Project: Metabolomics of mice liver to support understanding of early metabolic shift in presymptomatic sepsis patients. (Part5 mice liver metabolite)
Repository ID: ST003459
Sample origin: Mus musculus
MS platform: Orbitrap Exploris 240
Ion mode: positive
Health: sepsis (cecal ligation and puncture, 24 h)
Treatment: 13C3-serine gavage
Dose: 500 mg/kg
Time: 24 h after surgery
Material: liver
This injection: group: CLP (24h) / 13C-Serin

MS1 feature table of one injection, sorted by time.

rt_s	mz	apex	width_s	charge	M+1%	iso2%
382	584.341	1.2e6	3	1	27	-
382	627.590	1.1e6	3	-	-	-
382	287.137	7.5e5	2	-	-	-
382	565.303	6.3e5	3	-	-	-
382	507.267	5.7e5	3	2	46	-
382	563.851	5.3e5	3	2	104	-
382	346.180	4.7e5	3	-	-	-
382	595.341	3.7e5	3	-	-	-
382	836.786	3.5e5	3	-	-	-
382	261.127	3.4e5	3	-	-	-
382	584.377	3.1e5	3	-	-	-
382	707.894	3.1e5	3	2	130	-
382	659.353	3.1e5	3	-	-	-
382	522.292	3.0e5	3	-	-	-
382	386.737	2.8e5	4	-	-	-
382	659.605	2.7e5	3	-	-	-
382	608.340	2.5e5	3	-	-	-
382	330.202	2.3e5	3	-	-	-
382	550.316	2.1e5	3	-	-	-
383	416.213	1.9e6	3	1	21	-
383	333.156	1.4e6	3	-	-	-
383	329.150	9.0e5	3	-	-	-
383	272.186	8.9e5	3	-	-	-
383	634.314	4.6e5	3	3	100	-
383	632.304	4.0e5	3	-	-	-
383	253.164	3.5e5	3	-	-	-
383	768.417	2.4e5	3	-	-	-
383	751.864	2.3e5	3	-	-	-
383	373.245	2.2e5	8	-	-	-
384	393.745	1.4e6	3	2	40	-
384	810.491	9.2e5	3	2	93	-
384	784.690	8.2e5	3	2	56	-
384	591.325	7.8e5	3	-	-	-
384	647.365	7.3e5	3	2	92	-
384	431.912	7.2e5	3	3	74	-
384	379.221	6.9e5	3	-	-	-
384	784.941	6.5e5	3	2	49	-
384	395.750	4.5e5	3	2	48	-
384	576.827	4.4e5	3	2	84	-
384	627.752	3.8e5	3	-	-	-
